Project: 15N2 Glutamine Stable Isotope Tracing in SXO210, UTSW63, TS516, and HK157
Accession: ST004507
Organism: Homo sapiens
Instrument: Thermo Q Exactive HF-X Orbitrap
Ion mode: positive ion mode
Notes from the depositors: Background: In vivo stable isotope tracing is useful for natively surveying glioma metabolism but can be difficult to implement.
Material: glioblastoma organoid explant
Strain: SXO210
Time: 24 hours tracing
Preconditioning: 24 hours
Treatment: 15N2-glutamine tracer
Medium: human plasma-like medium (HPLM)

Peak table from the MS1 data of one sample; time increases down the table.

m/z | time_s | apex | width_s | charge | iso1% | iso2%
258.278 | 93 | 5.9e5 | 11 | - | - | -
446.237 | 93 | 4.9e5 | 22 | - | - | -
124.999 | 93 | 3.3e5 | 32 | - | - | -
393.208 | 93 | 2.4e5 | 9 | - | - | -
248.058 | 93 | 1.9e5 | 9 | - | - | -
428.310 | 93 | 1.7e5 | 16 | - | - | -
458.346 | 93 | 1.7e5 | 25 | - | - | -
675.541 | 94 | 7.6e5 | 28 | - | - | -
305.156 | 94 | 4.8e5 | 10 | - | - | -
302.268 | 94 | 3.8e5 | 39 | - | - | -
753.587 | 94 | 3.0e5 | 19 | - | - | -
482.419 | 94 | 3.0e5 | 14 | - | - | -
336.325 | 94 | 2.0e5 | 6 | - | - | -
823.639 | 94 | 1.6e5 | 13 | - | - | -
904.589 | 95 | 4.7e5 | 20 | - | - | -
625.517 | 95 | 4.5e5 | 11 | - | - | -
240.152 | 95 | 3.4e5 | 13 | - | - | -
906.602 | 95 | 2.8e5 | 17 | - | - | -
279.092 | 95 | 2.6e5 | 9 | - | - | -
634.450 | 95 | 2.5e5 | 9 | - | - | -
402.178 | 95 | 2.4e5 | 28 | - | - | -
388.341 | 95 | 2.3e5 | 17 | - | - | -
87.044 | 95 | 2.2e5 | 34 | - | - | -
231.143 | 95 | 1.9e5 | 36 | - | - | -
834.525 | 95 | 1.9e5 | 8 | - | - | -
146.117 | 95 | 1.9e5 | 13 | - | - | -
726.558 | 95 | 1.8e5 | 13 | - | - | -
170.117 | 95 | 1.8e5 | 9 | - | - | -
195.137 | 95 | 1.5e5 | 9 | - | - | -
807.574 | 97 | 4.0e5 | 17 | - | - | -
143.117 | 97 | 2.9e5 | 16 | - | - | -
132.080 | 97 | 2.3e5 | 17 | - | - | -
209.040 | 97 | 2.3e5 | 15 | - | - | -
261.130 | 98 | 6.2e5 | 13 | - | - | -
513.790 | 98 | 2.4e5 | 16 | - | - | -
273.261 | 98 | 2.3e5 | 19 | - | - | -
478.388 | 98 | 1.9e5 | 16 | - | - | -
812.541 | 99 | 8.4e5 | 26 | - | - | -
651.532 | 99 | 5.9e5 | 18 | 1 | 55 | -
655.564 | 99 | 3.9e5 | 24 | - | - | -
653.548 | 99 | 3.8e5 | 19 | - | - | -
277.104 | 99 | 2.5e5 | 10 | - | - | -
476.372 | 99 | 2.3e5 | 18 | - | - | -
630.552 | 100 | 6.4e5 | 20 | - | - | -
770.566 | 100 | 4.2e5 | 16 | - | - | -
676.545 | 100 | 4.1e5 | 28 | - | - | -
905.592 | 100 | 2.9e5 | 18 | - | - | -
172.116 | 100 | 1.7e5 | 21 | - | - | -
615.453 | 100 | 1.6e5 | 8 | - | - | -
177.111 | 100 | 1.5e5 | 9 | - | - | -
440.372 | 100 | 1.5e5 | 21 | - | - | -
172.152 | 100 | 1.3e5 | 7 | - | - | -
450.356 | 101 | 6.6e5 | 25 | 1 | 36 | -
448.340 | 101 | 4.9e5 | 25 | - | - | -
887.562 | 101 | 3.8e5 | 22 | 1 | 53 | -
599.501 | 101 | 2.5e5 | 17 | - | - | -
167.106 | 101 | 2.4e5 | 18 | - | - | -
484.787 | 101 | 2.1e5 | 24 | - | - | -
291.271 | 101 | 1.9e5 | 17 | - | - | -
89.107 | 101 | 1.5e5 | 36 | - | - | -
230.247 | 102 | 8.6e5 | 17 | - | - | -
702.561 | 102 | 3.0e5 | 15 | - | - | -
578.520 | 102 | 2.3e5 | 20 | - | - | -
575.502 | 102 | 2.2e5 | 19 | - | - | -
601.518 | 102 | 1.9e5 | 24 | - | - | -
514.393 | 102 | 1.8e5 | 19 | - | - | -
536.162 | 102 | 1.5e5 | 9 | - | - | -
437.192 | 102 | 1.5e5 | 8 | - | - | -
415.231 | 102 | 1.4e5 | 19 | - | - | -
153.091 | 102 | 1.3e5 | 17 | - | - | -
330.299 | 102 | 1.2e5 | 8 | - | - | -
788.542 | 103 | 6.2e5 | 25 | - | - | -
192.159 | 103 | 4.2e5 | 17 | - | - | -
792.564 | 103 | 3.0e5 | 23 | - | - | -
355.069 | 103 | 1.6e5 | 23 | - | - | -
81.045 | 103 | 1.4e5 | 18 | - | - | -
388.226 | 103 | 1.4e5 | 8 | - | - | -
679.435 | 103 | 1.2e5 | 7 | - | - | -
172.096 | 105 | 7.6e5 | 10 | - | - | -
72.081 | 105 | 2.9e5 | 44 | - | - | -
133.085 | 105 | 2.5e5 | 17 | - | - | -
134.117 | 105 | 2.1e5 | 9 | - | - | -
187.126 | 105 | 2.1e5 | 34 | - | - | -
658.553 | 105 | 1.7e5 | 13 | - | - | -
295.102 | 105 | 1.4e5 | 14 | - | - | -
740.519 | 105 | 1.2e5 | 15 | - | - | -
146.081 | 106 | 3.2e5 | 15 | - | - | -
74.097 | 106 | 3.1e5 | 18 | - | - | -
129.102 | 106 | 2.7e5 | 10 | - | - | -
414.356 | 106 | 2.2e5 | 30 | - | - | -
194.153 | 106 | 1.3e5 | 11 | - | - | -
606.551 | 107 | 6.6e5 | 25 | - | - | -
577.516 | 107 | 6.6e5 | 19 | - | - | -
604.536 | 107 | 4.3e5 | 17 | - | - | -
813.545 | 107 | 3.6e5 | 30 | - | - | -
612.569 | 107 | 2.9e5 | 24 | - | - | -
634.554 | 107 | 2.6e5 | 19 | - | - | -
842.585 | 107 | 2.4e5 | 19 | - | - | -
233.078 | 107 | 2.4e5 | 9 | - | - | -
399.357 | 107 | 2.2e5 | 17 | - | - | -
